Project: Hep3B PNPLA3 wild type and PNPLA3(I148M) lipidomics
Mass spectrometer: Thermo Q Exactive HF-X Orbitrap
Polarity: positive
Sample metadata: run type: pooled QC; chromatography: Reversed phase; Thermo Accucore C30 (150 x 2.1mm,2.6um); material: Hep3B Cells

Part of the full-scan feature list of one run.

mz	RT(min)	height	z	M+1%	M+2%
217.1045	0.88	3.6e7	1	9	1
261.1306	0.88	1.5e7	1	12	1
215.1252	0.92	1.3e7	1	10	-
273.1669	0.96	1.3e7	1	13	-
299.1097	0.97	2.6e7	1	13	2
261.1095	1.01	1.1e7	1	14	-
228.1956	1.08	1.1e7	1	13	-
453.1669	1.12	9.3e6	1	27	7
460.2687	1.14	8.7e7	1	29	5
415.2110	1.14	7.9e7	1	27	5
437.1929	1.14	1.2e7	1	27	-
432.2376	1.15	4.2e7	1	27	5
459.2484	1.17	1.8e7	1	30	6
337.1042	1.22	8.6e6	1	20	3
244.2059	1.28	1.9e7	1	19	-
365.1356	1.49	9.6e6	1	23	3
282.2790	2.01	9.6e6	1	19	2
300.2895	2.01	9.3e6	1	21	2
496.3392	2.58	1.5e8	1	27	5
454.2922	2.61	1.4e7	1	23	3
464.3577	2.70	1.1e7	1	29	4
529.3987	2.72	1.5e8	1	30	5
522.3551	2.72	4.2e7	1	29	5
528.3926	2.72	9.9e6	-	-	-
551.3805	2.72	8.1e6	1	28	6
487.3519	2.76	1.4e7	1	26	4
480.3081	2.79	1.0e7	1	26	4
524.3708	4.00	1.6e8	1	29	6
546.3525	4.00	9.6e6	1	32	6
482.3238	4.05	2.5e7	1	27	4
436.3413	5.72	8.7e6	-	-	-
454.2922	5.73	1.5e7	1	29	5
391.2837	5.75	9.1e7	1	26	4
803.5423	5.75	4.0e7	1	54	15
429.2396	5.75	2.3e7	1	27	6
798.5869	5.75	8.5e6	1	52	15
413.2656	5.76	5.8e7	1	26	4
701.6187	6.20	2.2e7	1	50	23
681.6501	6.22	1.1e7	1	46	11
723.6004	6.49	8.2e6	1	49	12
745.6560	6.49	8.0e6	1	40	-
681.6500	7.08	9.9e6	-	-	-
701.6186	7.14	3.0e7	1	50	-
884.5431	7.49	1.6e7	1	58	18
385.2733	7.49	9.6e6	1	26	4
752.5220	8.53	2.0e7	1	48	13
778.5375	8.76	3.8e7	1	47	-
736.4904	8.79	1.0e7	1	47	12
838.5584	8.93	5.3e7	1	52	15
339.2889	8.93	2.4e7	1	23	3
385.2732	8.93	2.0e7	1	28	4
821.5318	8.93	1.4e7	1	53	16
675.5430	8.94	7.9e7	1	41	10
678.5063	9.20	1.6e8	1	42	10
700.4882	9.20	1.1e7	1	40	-
701.5587	9.22	1.7e8	1	43	11
723.5405	9.22	1.4e7	1	47	11
736.4905	9.25	1.3e7	1	43	11
766.5373	9.32	9.9e6	1	46	-
804.5529	9.41	5.3e7	1	51	14
762.5059	9.41	3.1e7	1	50	14
900.5588	9.41	8.1e6	1	54	19
704.5218	9.43	2.4e8	1	43	11
726.5037	9.43	1.8e7	1	42	-
792.5531	9.43	8.1e6	1	50	-
754.5373	9.50	7.5e7	1	49	12
808.5114	9.58	2.2e7	1	51	15
712.4905	9.61	1.0e7	1	42	12
830.5686	9.65	9.7e6	1	56	-
752.5194	9.68	1.8e7	1	44	-
834.5271	9.70	1.5e7	1	52	19
876.5588	9.76	3.8e7	1	51	15
599.5028	9.76	3.1e7	1	49	10
859.5324	9.76	1.2e7	1	52	19
730.5375	9.77	2.5e8	1	45	12
738.5057	9.79	5.2e7	1	47	13
689.5586	9.80	1.2e8	1	43	10
902.5746	9.88	9.4e7	1	51	16
625.5185	9.88	7.6e7	1	45	11
885.5479	9.88	3.0e7	1	56	16
792.5530	9.94	1.1e7	1	50	-
784.5114	9.95	2.5e7	1	46	14
734.4961	9.95	1.5e7	1	47	10
714.5056	10.01	1.5e7	1	45	-
692.5221	10.03	5.7e7	1	44	10
757.5568	10.03	4.9e7	-	-	-
810.5271	10.06	3.0e7	1	50	14
802.5348	10.12	3.8e7	1	52	-
780.5532	10.13	8.1e8	1	49	14
760.5123	10.13	1.0e7	1	46	14
1024.6771	10.16	2.4e7	1	53	18
806.5686	10.25	2.6e8	1	52	15
828.5505	10.25	1.1e7	-	-	-
738.5061	10.26	2.0e8	1	45	13
597.4871	10.26	1.0e7	1	43	9
768.5534	10.31	2.9e7	1	45	-
756.5532	10.32	1.0e8	-	-	-
718.5375	10.32	9.8e7	1	44	11
758.5608	10.32	1.4e7	-	-	-
764.5218	10.37	2.4e8	1	48	12
623.5028	10.37	9.9e6	1	48	-
625.5187	10.41	8.3e6	1	52	-
902.5743	10.43	1.1e7	1	53	-
685.6236	10.44	4.7e7	1	47	13
667.6130	10.46	8.9e6	1	54	14
794.5700	10.47	3.0e7	1	50	15
904.5893	10.47	1.1e7	1	43	14
627.5341	10.47	8.5e6	1	39	11
665.6551	10.49	1.1e7	1	47	11
744.5533	10.52	7.8e7	1	46	14
339.2891	10.53	1.2e8	1	22	3
792.5745	10.53	8.2e7	1	49	-
775.5478	10.53	3.3e7	1	46	11
752.5214	10.56	1.6e7	1	48	-
786.5278	10.56	9.9e6	1	58	18
703.5743	10.64	1.4e9	-	-	-
705.5805	10.64	1.5e8	1	16	2
1406.1416	10.64	1.5e7	1	107	37
570.5468	10.67	4.7e7	1	37	7
759.5875	10.67	3.2e7	1	44	11
704.5774	10.68	6.2e8	-	-	-
725.5562	10.68	4.2e7	1	44	11
703.6470	10.68	1.0e7	1	43	-
518.4929	10.68	8.3e6	1	40	-
770.5689	10.70	2.4e7	1	52	14
685.6239	10.71	2.6e7	1	51	-
806.5688	10.73	7.5e8	1	51	15
828.5504	10.73	3.4e7	1	54	16
1612.1301	10.73	1.3e7	1	102	60
1512.0984	10.77	1.7e7	1	102	52
738.6461	10.80	1.3e8	1	46	11
728.5194	10.81	6.6e7	1	44	-
369.3511	10.81	2.0e7	1	30	4
706.5375	10.83	1.2e9	1	45	11
832.5842	10.83	2.4e8	1	52	16
1412.0675	10.84	3.1e7	1	78	38
1538.1137	10.84	9.1e6	1	95	51
754.5354	10.89	2.1e7	1	47	-
1438.0833	10.89	2.0e7	1	93	47
1470.0517	10.89	1.7e7	1	83	45
764.5217	10.90	5.6e8	1	47	13
700.5722	10.90	2.1e7	1	46	8
623.5026	10.90	2.0e7	1	49	10
1528.0362	10.90	1.5e7	1	98	51
682.5605	10.90	8.6e6	1	45	-
1496.0678	10.92	2.6e7	1	86	43
729.5899	10.93	5.1e7	1	48	13
1554.0531	10.93	1.0e7	1	103	60
649.5185	10.99	1.6e7	1	40	-
732.6297	10.99	1.6e7	1	43	-
790.5373	11.00	4.7e8	1	51	14
1464.0990	11.00	4.8e7	1	100	48
1522.0833	11.00	3.9e7	1	95	45
1580.0671	11.00	1.2e7	1	99	54
732.5531	11.02	2.3e9	1	45	12
928.5906	11.03	1.2e7	1	63	23
651.5352	11.03	9.4e6	1	42	-
1490.1151	11.08	2.6e7	1	83	41
1514.1147	11.09	3.5e7	1	94	60
1564.1306	11.09	1.1e7	1	85	-
804.5496	11.09	8.5e6	1	50	-
782.5686	11.11	1.1e9	1	50	14
732.6144	11.12	1.3e7	-	-	-
690.5064	11.16	7.1e7	1	40	10
1540.1304	11.16	2.1e7	1	85	50
808.5843	11.21	4.7e8	1	51	15
1566.1436	11.22	8.8e6	1	94	-
836.5429	11.24	9.3e7	1	53	16
603.5341	11.24	2.6e7	1	42	11
863.5628	11.24	1.1e7	1	46	13
880.5900	11.25	2.6e7	1	53	14
1472.0679	11.25	1.3e7	1	84	58
716.5219	11.27	8.7e7	1	43	13
705.5898	11.27	4.6e7	1	45	11
740.5218	11.28	5.2e8	1	46	12
599.5028	11.28	2.7e7	1	52	12
1498.0841	11.30	2.3e7	1	88	49
1480.0366	11.30	1.5e7	1	94	59
1506.0520	11.32	2.0e7	1	84	50
758.5689	11.35	1.2e9	1	47	13
762.5277	11.35	3.9e7	1	45	-
1517.1360	11.35	1.5e7	1	49	21
1525.1037	11.37	2.0e7	-	-	-
904.5903	11.40	2.1e8	1	55	17
627.5342	11.40	1.6e8	1	45	11
887.5637	11.40	6.6e7	1	51	17
625.5187	11.40	3.1e7	1	47	-
1653.0955	11.40	2.2e7	1	103	49
766.5373	11.41	7.2e8	1	49	13
1532.0686	11.41	2.3e7	1	97	52
1524.0996	11.41	2.0e7	-	-	-
1526.1066	11.41	1.1e7	-	-	-
758.4880	11.43	8.2e6	1	43	-
577.5187	11.46	5.1e7	1	37	8
1543.1515	11.47	1.0e7	1	40	18
788.5438	11.48	3.9e7	1	47	14
792.5516	11.50	7.3e7	1	49	13
784.5844	11.53	5.6e8	1	49	14
716.5220	11.53	1.3e8	1	45	11
663.4531	11.53	2.3e7	1	48	-
